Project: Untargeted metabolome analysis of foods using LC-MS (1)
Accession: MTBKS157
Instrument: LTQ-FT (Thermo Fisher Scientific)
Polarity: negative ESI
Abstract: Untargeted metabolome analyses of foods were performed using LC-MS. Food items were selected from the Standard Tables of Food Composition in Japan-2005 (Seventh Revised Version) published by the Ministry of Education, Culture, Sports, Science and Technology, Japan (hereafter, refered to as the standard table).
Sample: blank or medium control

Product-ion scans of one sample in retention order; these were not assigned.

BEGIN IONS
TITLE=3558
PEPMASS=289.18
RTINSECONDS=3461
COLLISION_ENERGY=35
195.33 1
217.98 1
227.29 2
244.14 2
245.11 3
253.13 3
253.82 1
261.96 2
271.23 100
273.23 1
END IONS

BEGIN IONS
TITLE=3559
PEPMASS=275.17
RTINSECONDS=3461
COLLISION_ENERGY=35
229.11 2
231.11 4
257.18 100
259.30 3
END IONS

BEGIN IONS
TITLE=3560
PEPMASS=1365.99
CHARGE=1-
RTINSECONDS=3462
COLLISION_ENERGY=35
369.40 32
456.17 100
1205.83 70
1231.35 20
END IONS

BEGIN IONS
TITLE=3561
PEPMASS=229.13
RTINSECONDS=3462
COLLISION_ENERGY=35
74.97 12
86.97 2
92.88 15
108.94 2
113.02 9
115.17 3
143.11 1
149.02 2
165.38 2
167.16 4
169.14 45
174.60 1
175.27 2
181.01 3
182.97 12
185.14 62
193.03 3
195.13 3
201.06 11
209.07 8
211.10 100
213.13 96
222.75 2
END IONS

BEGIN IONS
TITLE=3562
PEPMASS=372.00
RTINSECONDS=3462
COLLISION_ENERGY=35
173.06 1
194.24 2
218.78 1
223.88 1
226.35 1
241.13 3
257.48 2
264.82 2
284.19 1
300.13 1
309.16 3
311.17 4
311.95 2
313.46 2
316.12 2
325.28 1
325.99 2
327.44 4
328.23 1
329.17 2
330.80 3
331.57 3
334.12 1
335.42 3
336.04 100
353.29 57
354.23 9
355.10 2
356.35 5
357.31 2
362.26 1
END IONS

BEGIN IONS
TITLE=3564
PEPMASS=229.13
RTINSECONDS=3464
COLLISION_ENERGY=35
74.96 16
93.01 9
112.94 3
115.02 7
128.89 3
135.13 1
140.84 1
155.19 2
165.19 2
167.24 8
169.06 46
173.02 6
175.34 1
181.08 4
182.02 4
183.23 12
185.14 64
186.20 7
187.01 3
193.04 8
195.09 2
201.27 3
208.49 1
209.14 14
211.15 70
213.07 100
END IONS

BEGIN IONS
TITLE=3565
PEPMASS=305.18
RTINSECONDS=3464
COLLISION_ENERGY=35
174.97 2
208.99 11
227.16 8
235.16 1
243.25 10
258.93 4
261.08 5
262.90 2
267.12 3
269.30 7
270.06 2
276.91 2
286.21 4
287.17 100
287.79 2
289.96 1
299.11 2
END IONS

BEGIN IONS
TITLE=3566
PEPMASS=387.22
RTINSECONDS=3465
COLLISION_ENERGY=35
229.15 7
311.55 12
333.37 4
341.02 20
343.76 5
345.36 3
351.40 24
366.91 6
368.71 7
369.31 100
END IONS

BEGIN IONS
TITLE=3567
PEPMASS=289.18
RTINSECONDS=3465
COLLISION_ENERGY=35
209.13 2
210.97 2
245.12 1
245.94 1
253.14 1
259.26 2
271.20 100
271.99 1
272.96 2
END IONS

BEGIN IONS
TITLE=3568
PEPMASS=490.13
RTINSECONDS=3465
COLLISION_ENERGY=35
179.07 2
217.76 2
223.19 2
255.37 1
259.25 1
263.21 4
327.81 4
360.97 1
361.77 1
371.31 2
391.72 2
393.34 2
394.13 5
395.21 3
398.38 5
400.99 3
428.94 7
431.08 7
443.43 16
444.29 10
446.17 2
451.96 11
454.23 100
455.19 3
469.30 1
471.43 5
472.57 4
474.07 1
480.59 4
END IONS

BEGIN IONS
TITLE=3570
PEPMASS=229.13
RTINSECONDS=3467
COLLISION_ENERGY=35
74.97 10
92.94 12
113.03 8
115.00 2
126.89 2
128.94 4
137.20 2
151.01 2
152.97 3
157.05 2
165.42 1
167.33 1
169.11 46
170.99 2
180.95 1
183.12 18
185.18 59
187.26 1
193.13 13
195.00 1
199.33 3
201.16 11
203.14 2
209.16 8
211.05 77
213.15 100
END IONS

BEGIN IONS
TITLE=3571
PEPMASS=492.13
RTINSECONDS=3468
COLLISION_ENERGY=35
221.81 1
230.98 2
301.12 4
324.31 6
335.44 1
338.26 2
393.78 3
396.15 6
397.37 1
399.23 4
400.22 2
402.14 7
404.68 3
407.08 12
418.18 3
419.30 1
420.31 1
422.23 2
424.10 4
433.73 7
437.27 2
441.22 4
445.35 41
446.41 18
448.23 4
449.31 5
454.26 56
455.17 16
456.20 100
458.49 2
461.89 3
471.52 2
474.26 8
474.93 2
482.31 2
483.71 5
END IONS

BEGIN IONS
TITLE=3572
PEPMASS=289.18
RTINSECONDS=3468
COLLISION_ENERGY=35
183.24 1
209.32 2
229.26 1
243.02 2
245.15 3
253.17 1
271.18 100
273.29 4
END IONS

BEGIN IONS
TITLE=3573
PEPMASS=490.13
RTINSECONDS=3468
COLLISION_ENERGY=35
201.11 2
335.14 1
345.03 2
367.29 1
373.55 1
375.24 4
399.22 3
402.85 1
409.72 1
414.63 1
416.24 3
429.52 2
430.14 4
440.57 4
443.87 10
445.12 3
446.30 2
447.79 1
452.20 1
454.29 100
455.31 1
467.58 3
471.85 5
472.80 2
480.83 3
END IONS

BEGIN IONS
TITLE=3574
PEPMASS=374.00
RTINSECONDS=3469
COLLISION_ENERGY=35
156.88 3
160.88 3
173.17 1
185.14 3
189.29 1
218.12 2
240.06 2
241.33 3
258.49 1
272.97 1
275.14 3
277.81 2
279.70 3
282.22 1
283.05 1
285.48 2
301.43 1
310.95 3
313.30 2
315.40 2
319.07 2
322.29 3
328.18 21
330.02 9
336.06 63
337.11 9
338.06 100
339.49 1
341.98 1
354.09 6
355.24 79
356.14 9
359.39 3
364.53 5
END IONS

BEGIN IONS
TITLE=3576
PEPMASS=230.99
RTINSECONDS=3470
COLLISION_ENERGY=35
92.99 2
93.79 2
94.96 10
101.01 2
115.18 3
129.01 3
141.01 5
143.17 4
146.38 1
151.37 2
153.15 1
159.04 2
168.98 11
170.15 2
171.06 2
180.77 3
184.08 4
184.94 24
186.09 17
187.21 23
188.17 3
194.82 10
196.38 2
203.02 11
212.98 100
214.07 5
215.07 21
END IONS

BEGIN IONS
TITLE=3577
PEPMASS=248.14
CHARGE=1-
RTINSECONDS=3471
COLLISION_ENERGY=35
229.13 13
230.19 100
232.08 3
END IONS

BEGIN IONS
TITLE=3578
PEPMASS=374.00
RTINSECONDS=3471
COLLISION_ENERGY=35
142.69 3
241.23 4
254.89 2
259.08 2
261.39 1
274.05 1
275.36 1
279.54 5
283.30 2
289.14 3
293.81 1
300.28 1
312.19 2
313.06 2
315.10 3
316.20 4
323.14 2
327.29 11
329.30 24
330.19 8
331.24 3
335.19 2
336.10 67
337.49 22
338.20 100
339.90 1
341.18 2
355.24 38
356.22 21
357.22 13
358.70 2
END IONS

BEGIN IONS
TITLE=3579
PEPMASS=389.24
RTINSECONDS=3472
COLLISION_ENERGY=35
114.97 3
128.86 8
130.76 2
158.99 4
191.07 6
199.36 3
205.23 2
233.15 4
242.14 4
259.36 5
275.12 5
280.94 3
289.32 7
293.09 15
301.40 5
309.34 11
315.47 4
316.98 4
321.45 4
325.74 11
327.41 3
331.15 18
343.15 44
345.11 13
345.93 9
346.99 8
351.23 8
352.04 12
353.16 28
353.89 10
356.27 3
361.07 5
363.15 5
364.04 7
369.92 4
371.26 100
END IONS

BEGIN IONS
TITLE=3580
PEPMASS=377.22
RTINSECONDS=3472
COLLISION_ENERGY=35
155.07 11
162.92 11
172.81 6
182.91 3
185.17 12
209.15 8
221.29 3
223.49 4
237.33 5
243.32 12
246.01 6
247.12 6
252.26 9
253.44 3
257.11 4
263.31 4
283.32 4
289.73 21
301.31 8
303.55 7
317.44 8
320.37 7
323.24 23
325.47 4
327.36 18
328.83 7
331.09 85
333.19 28
334.13 6
339.18 25
340.22 8
341.48 45
342.28 17
357.18 19
359.06 100
360.30 5
END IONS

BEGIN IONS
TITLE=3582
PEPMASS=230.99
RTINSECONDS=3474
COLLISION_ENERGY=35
74.80 7
76.95 2
84.97 2
92.71 6
94.98 3
108.93 7
111.95 2
113.04 3
124.98 4
133.01 5
140.93 2
143.10 4
149.13 2
152.25 2
155.03 5
159.03 12
170.03 3
170.98 7
172.05 1
173.30 3
174.89 3
180.90 7
185.01 34
187.07 32
193.05 4
194.75 3
202.84 5
213.02 100
214.19 12
215.14 14
221.16 8
227.03 3
230.98 5
END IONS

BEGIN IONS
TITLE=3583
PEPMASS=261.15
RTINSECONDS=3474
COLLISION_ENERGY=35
217.19 4
224.95 2
243.13 100
243.88 5
245.20 2
END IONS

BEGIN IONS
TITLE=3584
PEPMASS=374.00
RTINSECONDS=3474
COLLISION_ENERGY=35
150.93 2
173.11 1
185.13 2
187.20 1
199.05 4
213.14 2
241.12 3
244.15 1
270.89 3
287.12 3
288.70 1
292.01 3
294.38 3
295.52 4
298.32 3
299.13 1
306.02 2
310.32 2
313.27 5
327.15 3
328.17 13
329.36 10
336.15 100
337.43 16
338.17 66
339.41 2
340.41 5
341.03 1
344.76 2
354.20 3
355.32 59
356.14 23
357.09 3
358.20 2
359.29 6
369.01 3
END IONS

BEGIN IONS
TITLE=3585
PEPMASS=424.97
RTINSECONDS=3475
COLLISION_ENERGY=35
154.86 20
177.22 17
218.84 8
229.11 23
235.10 21
246.89 11
256.00 10
257.25 10
284.77 22
311.16 16
315.26 9
322.61 52
327.48 24
328.96 24
331.21 19
337.06 8
342.46 8
352.23 11
353.14 41
357.41 12
363.10 25
365.53 38
369.44 12
371.90 13
378.50 77
379.35 13
386.34 13
387.12 100
388.06 69
389.09 20
390.13 66
405.22 17
406.05 20
406.97 75
410.06 19
415.40 21
END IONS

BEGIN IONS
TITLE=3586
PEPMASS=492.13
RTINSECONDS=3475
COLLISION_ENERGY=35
215.09 2
221.81 2
270.28 3
293.09 2
297.18 2
340.60 8
407.21 6
416.24 3
417.02 2
418.19 3
425.21 6
429.18 4
432.38 2
443.78 4
445.45 68
446.34 9
448.05 4
449.19 9
454.32 34
456.21 100
457.07 9
465.50 3
473.44 2
474.32 23
475.14 3
482.79 1
END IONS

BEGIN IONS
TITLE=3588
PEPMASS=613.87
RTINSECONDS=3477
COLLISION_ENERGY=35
251.20 4
254.03 7
258.93 9
269.93 8
399.28 5
439.18 7
464.33 7
487.99 7
497.32 6
498.49 4
505.49 5
518.20 29
533.16 15
535.80 3
546.01 5
552.12 5
554.75 5
558.17 3
559.22 9
566.64 34
567.76 21
568.96 4
576.96 3
577.75 10
578.41 8
584.30 11
587.46 19
590.94 14
595.44 100
596.85 5
597.49 2
604.46 9
613.61 5
END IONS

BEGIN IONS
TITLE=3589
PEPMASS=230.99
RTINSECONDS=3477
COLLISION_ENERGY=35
75.06 2
93.30 1
97.97 2
121.09 2
127.28 2
130.91 2
138.90 2
140.98 2
142.88 2
151.00 6
158.91 2
169.05 2
170.15 4
171.22 2
173.12 5
175.13 2
182.90 6
184.96 22
186.18 5
187.12 22
194.96 10
195.82 5
201.08 3
203.12 4
204.88 2
211.03 4
212.15 7
213.20 100
214.09 17
215.15 7
215.82 3
END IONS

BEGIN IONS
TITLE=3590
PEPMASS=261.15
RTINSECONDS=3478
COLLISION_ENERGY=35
214.77 1
217.04 1
225.17 2
243.14 100
243.98 2
245.12 2
END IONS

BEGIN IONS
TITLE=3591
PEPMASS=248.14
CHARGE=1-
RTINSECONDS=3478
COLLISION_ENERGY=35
184.67 1
211.05 2
229.44 15
230.25 100
232.14 2
END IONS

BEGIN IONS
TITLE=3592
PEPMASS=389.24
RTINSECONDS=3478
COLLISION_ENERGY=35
124.99 2
142.91 2
162.88 13
165.01 4
185.16 3
205.12 4
219.11 2
223.21 6
235.02 5
242.09 2
247.08 8
251.18 6
253.18 10
273.34 4
275.20 9
277.46 7
281.14 2
289.16 17
293.13 12
311.40 3
315.47 6
319.01 2
330.98 3
342.61 4
343.35 13
345.22 21
345.99 3
346.99 18
351.22 8
352.25 24
353.19 34
354.35 4
357.16 21
360.90 3
371.13 100
372.28 14
END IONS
